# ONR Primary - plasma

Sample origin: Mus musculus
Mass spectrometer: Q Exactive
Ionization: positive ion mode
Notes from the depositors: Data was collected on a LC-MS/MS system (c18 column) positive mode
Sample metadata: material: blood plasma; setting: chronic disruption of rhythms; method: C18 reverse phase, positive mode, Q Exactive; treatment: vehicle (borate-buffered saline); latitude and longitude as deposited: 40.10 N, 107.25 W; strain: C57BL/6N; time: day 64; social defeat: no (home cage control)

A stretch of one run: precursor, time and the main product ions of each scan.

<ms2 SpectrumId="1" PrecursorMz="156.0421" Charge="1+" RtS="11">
<mass>62.891 72.937 73.938 74.097 90.948 113.964 114.965 115.964 130.063 131.974 132.974 133.974 134.013 156.042</mass>
<rel_int>34 837 168 97 343 644 81 159 60 322 58 45 50 1000</rel_int>
</ms2>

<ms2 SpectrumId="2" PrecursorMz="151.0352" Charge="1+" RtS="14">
<mass>62.982 82.945 94.930 100.024 105.003 120.003 122.142 128.019 132.036 139.170</mass>
<rel_int>967 1000 131 214 144 771 126 505 108 101</rel_int>
</ms2>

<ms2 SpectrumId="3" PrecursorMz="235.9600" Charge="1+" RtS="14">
<mass>96.922 98.919 100.917 101.956 120.003 149.012 175.026 176.059 193.035</mass>
<rel_int>83 1000 69 54 95 96 75 69 302</rel_int>
</ms2>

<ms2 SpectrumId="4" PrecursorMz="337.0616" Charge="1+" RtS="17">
<mass>61.974 62.982 72.081 80.948 132.003 134.019 138.052 140.068 146.019 160.034 164.029 174.014 175.045 178.008 182.042 189.061 190.009 191.040 191.077 203.076 204.024 205.027 217.056 221.052 221.087 233.051 235.067 247.067 261.045 265.064 279.056 280.059 293.071 337.061</mass>
<rel_int>11 34 18 10 169 11 69 16 60 40 37 11 85 57 14 21 9 18 8 157 273 13 64 18 55 58 17 59 30 24 161 8 8 1000</rel_int>
</ms2>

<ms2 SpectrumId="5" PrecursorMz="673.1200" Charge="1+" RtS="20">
<mass>132.003 199.990 203.077 204.024 279.056 315.079 337.062 338.065 359.044 381.025</mass>
<rel_int>24 81 60 111 61 707 1000 72 21 369</rel_int>
</ms2>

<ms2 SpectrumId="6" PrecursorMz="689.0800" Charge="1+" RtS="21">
<mass>315.079 316.083 337.061 353.036 396.995</mass>
<rel_int>1000 44 23 448 171</rel_int>
</ms2>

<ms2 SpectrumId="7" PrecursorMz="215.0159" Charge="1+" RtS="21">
<mass>56.965 72.081 80.948 84.960 102.970 109.126 136.048 160.010 172.952 176.023 176.938 194.005 203.010 204.934 212.016 215.016</mass>
<rel_int>109 530 278 284 28 25 31 34 62 55 44 37 355 35 258 1000</rel_int>
</ms2>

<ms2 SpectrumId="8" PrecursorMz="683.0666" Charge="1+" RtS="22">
<mass>72.081 125.016 139.868 176.159 315.080 316.082 324.128 353.028 390.984 408.984 426.993 616.861 672.034</mass>
<rel_int>111 40 41 52 494 56 51 94 1000 110 58 50 62</rel_int>
</ms2>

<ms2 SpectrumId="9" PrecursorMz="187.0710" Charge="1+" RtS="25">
<mass>56.965 108.039 125.041 130.034 139.039 141.102 148.044 152.028 161.034 166.026 175.031 176.033 187.071</mass>
<rel_int>91 20 22 81 382 37 74 118 20 245 962 28 1000</rel_int>
</ms2>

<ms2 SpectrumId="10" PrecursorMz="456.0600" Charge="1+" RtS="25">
<mass>56.965 199.075 225.055 243.065 261.074 269.044 287.054 305.065 331.044 332.049 349.055 422.333</mass>
<rel_int>29 32 195 245 37 114 419 165 1000 48 39 22</rel_int>
</ms2>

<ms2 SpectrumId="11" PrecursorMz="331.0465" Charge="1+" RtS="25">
<mass>56.965 72.960 82.065 109.991 124.007 125.107 128.002 130.017 142.017 144.033 146.013 155.049 160.028 162.008 164.023 172.028 181.064 183.044 197.060 199.038 199.075 200.023 201.054 213.054 217.086 225.055 226.057 231.064 243.065 251.033 261.075 269.044 287.054 288.057 305.065 331.049</mass>
<rel_int>397 51 36 44 47 98 34 53 69 50 54 35 42 39 138 76 78 56 46 39 227 88 76 56 95 680 42 89 647 63 151 378 1000 59 286 778</rel_int>
</ms2>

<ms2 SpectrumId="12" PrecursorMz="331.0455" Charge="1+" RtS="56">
<mass>56.965 69.084 105.100 117.837 119.128 136.967 164.023 181.065 182.035 194.087 199.075 215.948 225.055 243.065 261.075 269.044 287.055 305.065 331.045</mass>
<rel_int>472 57 68 49 49 66 99 99 64 64 231 56 464 706 86 277 1000 122 517</rel_int>
</ms2>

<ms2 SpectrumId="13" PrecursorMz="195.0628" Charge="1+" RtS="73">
<mass>58.066 69.050 107.974 113.963 131.974 135.044 136.047 140.109 183.125 195.063</mass>
<rel_int>438 47 43 52 46 1000 103 55 44 104</rel_int>
</ms2>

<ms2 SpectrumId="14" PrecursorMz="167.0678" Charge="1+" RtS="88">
<mass>84.960 102.970 114.878 119.864 120.081 121.084 136.056 146.193</mass>
<rel_int>404 44 38 38 1000 148 37 42</rel_int>
</ms2>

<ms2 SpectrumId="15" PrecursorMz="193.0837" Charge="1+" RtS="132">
<mass>58.066 86.986 135.044 193.083</mass>
<rel_int>289 49 1000 90</rel_int>
</ms2>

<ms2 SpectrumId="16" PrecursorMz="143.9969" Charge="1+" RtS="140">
<mass>62.929 84.960 97.008 98.060 102.013 102.970 120.023 120.980 121.966 122.019</mass>
<rel_int>29 1000 110 23 29 233 225 37 284 572</rel_int>
</ms2>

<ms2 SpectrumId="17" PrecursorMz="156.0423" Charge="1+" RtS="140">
<mass>72.937 73.938 74.097 90.948 108.959 113.964 114.965 115.964 130.063 131.974 132.977 133.975 156.042</mass>
<rel_int>469 37 141 232 34 544 61 181 74 292 46 58 1000</rel_int>
</ms2>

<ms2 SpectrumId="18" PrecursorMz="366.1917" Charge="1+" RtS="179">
<mass>96.128 194.907 220.011 220.134 229.922 338.899 366.193</mass>
<rel_int>70 72 138 748 78 88 1000</rel_int>
</ms2>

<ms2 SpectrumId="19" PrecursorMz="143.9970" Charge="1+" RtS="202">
<mass>56.965 62.929 84.960 97.008 102.970 103.955 120.023 120.981 121.966 122.019 134.012</mass>
<rel_int>25 41 1000 92 228 30 171 66 317 597 23</rel_int>
</ms2>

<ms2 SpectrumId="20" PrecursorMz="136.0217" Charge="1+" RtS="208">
<mass>54.030 67.054 79.054 81.070 91.054 93.070 107.086 136.022</mass>
<rel_int>24 26 30 24 38 44 25 1000</rel_int>
</ms2>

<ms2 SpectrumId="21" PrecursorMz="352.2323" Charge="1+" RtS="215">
<mass>83.032 249.194 292.200 352.232</mass>
<rel_int>61 446 866 1000</rel_int>
</ms2>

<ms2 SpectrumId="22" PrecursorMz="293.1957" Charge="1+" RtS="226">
<mass>98.107 107.887 108.148 116.032 132.065 160.060 181.872</mass>
<rel_int>56 55 60 53 770 1000 66</rel_int>
</ms2>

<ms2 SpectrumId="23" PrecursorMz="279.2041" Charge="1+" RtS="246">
<mass>80.948 87.978 118.990 244.118 279.204</mass>
<rel_int>227 58 60 61 1000</rel_int>
</ms2>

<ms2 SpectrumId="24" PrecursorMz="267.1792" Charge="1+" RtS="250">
<mass>83.022 207.147 267.179</mass>
<rel_int>168 263 1000</rel_int>
</ms2>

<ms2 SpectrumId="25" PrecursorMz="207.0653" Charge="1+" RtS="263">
<mass>54.896 84.960 207.065</mass>
<rel_int>44 363 1000</rel_int>
</ms2>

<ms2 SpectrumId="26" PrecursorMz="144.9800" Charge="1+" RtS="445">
<mass>62.929 103.955 121.966 144.982</mass>
<rel_int>196 130 1000 27</rel_int>
</ms2>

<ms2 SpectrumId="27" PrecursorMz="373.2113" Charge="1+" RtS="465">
<mass>54.501 61.813 160.628 172.875 241.519 373.211</mass>
<rel_int>14 19 18 22 20 1000</rel_int>
</ms2>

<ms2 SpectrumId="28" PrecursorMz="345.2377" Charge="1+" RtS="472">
<mass>62.982 73.089 83.086 112.099 345.237</mass>
<rel_int>695 43 45 168 1000</rel_int>
</ms2>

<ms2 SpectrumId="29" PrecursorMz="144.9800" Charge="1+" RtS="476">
<mass>62.929 103.955 121.966 144.982</mass>
<rel_int>187 134 1000 31</rel_int>
</ms2>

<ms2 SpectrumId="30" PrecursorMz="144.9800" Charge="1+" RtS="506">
<mass>62.929 103.955 121.966 144.982</mass>
<rel_int>199 138 1000 34</rel_int>
</ms2>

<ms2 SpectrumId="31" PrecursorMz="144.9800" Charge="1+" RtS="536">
<mass>62.929 103.955 121.966 144.982</mass>
<rel_int>186 140 1000 33</rel_int>
</ms2>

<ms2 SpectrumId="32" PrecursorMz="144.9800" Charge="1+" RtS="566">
<mass>62.929 103.956 121.966 144.982</mass>
<rel_int>203 138 1000 36</rel_int>
</ms2>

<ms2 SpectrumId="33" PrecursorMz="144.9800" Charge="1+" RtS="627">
<mass>62.929 103.955 120.965 121.966 144.982</mass>
<rel_int>207 137 41 1000 24</rel_int>
</ms2>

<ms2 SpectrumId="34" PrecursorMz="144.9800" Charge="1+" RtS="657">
<mass>62.929 103.955 121.966</mass>
<rel_int>164 118 1000</rel_int>
</ms2>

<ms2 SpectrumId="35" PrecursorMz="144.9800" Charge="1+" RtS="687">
<mass>62.929 103.956 121.966</mass>
<rel_int>222 150 1000</rel_int>
</ms2>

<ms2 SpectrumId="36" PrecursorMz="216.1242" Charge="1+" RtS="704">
<mass>63.061 68.100 133.076 134.071 148.087 175.098 211.907 216.126</mass>
<rel_int>32 33 46 295 79 155 38 1000</rel_int>
</ms2>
